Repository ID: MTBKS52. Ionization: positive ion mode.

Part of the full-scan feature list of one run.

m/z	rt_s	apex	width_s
685.573	1053	2.4e1	6
740.623	1053	2.2e1	6
519.427	1053	2.2e1	7
514.498	1053	1.9e1	3
886.533	1053	1.6e1	6
565.494	1054	5.0e1	3
589.495	1054	4.8e1	22
614.496	1054	4.2e1	4
522.473	1054	3.8e1	5
535.460	1054	3.0e1	6
693.661	1054	2.6e1	5
494.430	1054	2.4e1	4
774.688	1054	1.8e1	5
595.548	1054	5.4e1	3
658.571	1054	5.3e1	6
617.527	1054	4.6e1	8
718.658	1054	3.9e1	6
569.536	1054	3.4e1	4
653.517	1054	2.5e1	5
581.531	1055	4.2e1	12
730.643	1055	3.7e1	3
667.518	1055	2.9e1	5
547.458	1055	2.6e1	10
128.146	1055	5.1e1	3
413.244	1055	4.2e1	9
675.593	1055	3.6e1	3
546.448	1055	3.2e1	8
667.636	1055	2.6e1	5
691.600	1056	3.1e1	4
510.466	1056	3.0e1	3
197.971	1056	2.5e1	6
427.252	1056	1.6e1	5
102.132	1056	5.7e1	11
644.557	1056	5.4e1	3
105.959	1056	4.7e1	4
560.464	1056	4.5e1	4
841.724	1056	2.6e1	11
550.484	1057	4.7e1	6
600.495	1057	3.0e1	7
544.440	1057	2.9e1	4
401.913	1057	5.6e1	13
273.158	1057	4.3e1	9
597.562	1057	3.8e1	3
773.721	1057	3.0e1	6
535.449	1057	2.3e1	3
1317.570	1057	1.5e1	4
688.595	1058	5.6e1	5
401.923	1058	5.3e1	6
587.466	1058	2.8e1	4
587.477	1058	3.1e1	5
1074.633	1058	3.0e1	3
611.469	1058	2.2e1	4
588.494	1059	5.6e1	8
702.625	1059	4.3e1	9
229.134	1059	3.5e1	4
834.664	1059	1.8e1	5
682.587	1059	5.3e1	5
877.758	1059	4.9e1	3
1221.631	1059	4.5e1	11
530.798	1059	3.0e1	7
558.455	1059	2.5e1	3
1181.614	1059	1.7e1	4
537.872	1060	5.8e1	9
809.788	1060	5.8e1	9
1110.681	1060	5.7e1	10
630.522	1060	5.2e1	3
1178.680	1060	4.3e1	5
548.467	1060	4.2e1	5
1314.626	1060	3.2e1	4
1285.629	1060	2.7e1	8
644.550	1061	5.8e1	6
673.834	1061	5.7e1	11
603.503	1061	4.9e1	5
589.487	1061	4.2e1	4
1013.734	1061	4.2e1	10
730.648	1061	3.6e1	5
615.495	1061	3.4e1	5
687.584	1061	2.8e1	2
977.697	1061	2.6e1	8
1346.569	1061	2.5e1	5
525.464	1061	2.2e1	3
658.562	1061	5.4e1	8
938.668	1061	4.7e1	11
524.472	1061	4.4e1	9
549.471	1061	3.4e1	6
1314.603	1061	2.8e1	6
294.927	1061	1.9e1	8
700.611	1062	4.2e1	5
551.484	1062	4.1e1	9
733.645	1062	3.0e1	6
535.460	1062	2.8e1	5
780.826	1062	1.6e1	4
822.883	1062	1.5e1	7
672.570	1062	5.8e1	4
822.452	1062	5.4e1	5
595.535	1062	5.2e1	7
635.569	1062	5.1e1	3
945.741	1062	5.1e1	9
609.556	1062	4.5e1	3
593.538	1062	4.5e1	4
1246.626	1062	3.5e1	5
671.555	1062	3.5e1	7
599.474	1062	3.5e1	7
1210.596	1062	3.4e1	7
446.864	1062	2.4e1	4
1414.549	1062	2.2e1	3
673.823	1063	5.6e1	5
602.509	1063	5.5e1	7
665.607	1063	4.8e1	6
722.617	1063	3.8e1	9
1217.676	1063	3.6e1	3
1149.700	1063	2.5e1	4
539.484	1063	2.4e1	4
431.903	1063	2.3e1	4
623.574	1063	5.8e1	8
652.600	1063	5.8e1	10
870.698	1063	4.9e1	5
680.574	1063	4.5e1	5
581.543	1063	4.1e1	5
698.577	1063	3.8e1	4
627.500	1063	3.4e1	4
544.428	1063	2.2e1	4
834.647	1063	2.1e1	5
554.516	1064	5.2e1	9
1022.571	1064	3.9e1	5
670.563	1064	3.8e1	4
597.569	1064	3.0e1	7
242.922	1064	2.6e1	6
545.441	1064	2.2e1	5
525.478	1064	2.1e1	3
562.493	1064	5.6e1	7
565.511	1064	5.0e1	5
669.549	1064	4.7e1	6
560.477	1064	3.7e1	7
537.471	1064	2.9e1	5
520.450	1064	2.6e1	6
631.534	1065	5.2e1	5
611.577	1065	4.0e1	6
553.498	1065	3.8e1	4
1222.611	1065	2.9e1	5
528.505	1065	2.8e1	4
1142.598	1065	2.7e1	6
559.450	1065	2.6e1	5
681.628	1065	2.4e1	4
558.464	1065	2.3e1	5
633.556	1066	5.8e1	11
591.506	1066	5.1e1	13
647.578	1066	4.7e1	6
586.483	1066	3.0e1	4
658.572	1066	5.8e1	5
605.528	1066	5.4e1	7
575.477	1066	5.1e1	5
688.617	1066	4.6e1	5
585.463	1066	3.3e1	5
326.865	1066	2.3e1	3
217.100	1066	1.9e1	6
601.495	1067	5.2e1	6
577.497	1067	4.9e1	8
617.524	1067	4.4e1	4
657.547	1067	4.2e1	5
728.638	1067	4.0e1	8
215.117	1067	2.8e1	3
512.475	1067	2.8e1	3
521.441	1067	2.5e1	7
518.429	1067	1.8e1	9
661.575	1068	4.5e1	4
656.553	1068	4.1e1	11
366.792	1070	2.6e1	3
137.969	1070	5.3e1	4
262.858	1070	4.1e1	5
520.663	1070	3.5e1	3
358.788	1071	5.7e1	7
215.887	1071	2.4e1	3
130.010	1071	1.4e1	4
239.886	1072	5.7e1	3
426.744	1072	3.1e1	5
488.709	1072	2.3e1	6
413.715	1073	4.3e1	4
217.860	1073	3.8e1	3
139.468	1073	1.6e1	3
360.790	1073	1.3e1	4
312.799	1073	4.3e1	4
370.817	1073	4.1e1	4
172.956	1074	5.6e1	4
259.876	1074	4.5e1	4
425.739	1074	4.5e1	4
131.931	1074	4.4e1	3
427.714	1074	1.9e1	2
377.765	1074	1.1e1	4
102.015	1074	9.6e0	5
110.520	1075	2.1e1	8
304.871	1075	2.9e1	6
108.969	1075	1.0e1	4
126.964	1076	3.2e1	7
100.511	1076	2.3e1	4
176.974	1076	1.6e1	4
408.763	1076	3.1e1	4
246.858	1076	2.8e1	3
109.026	1076	1.5e1	13
287.877	1077	2.6e1	5
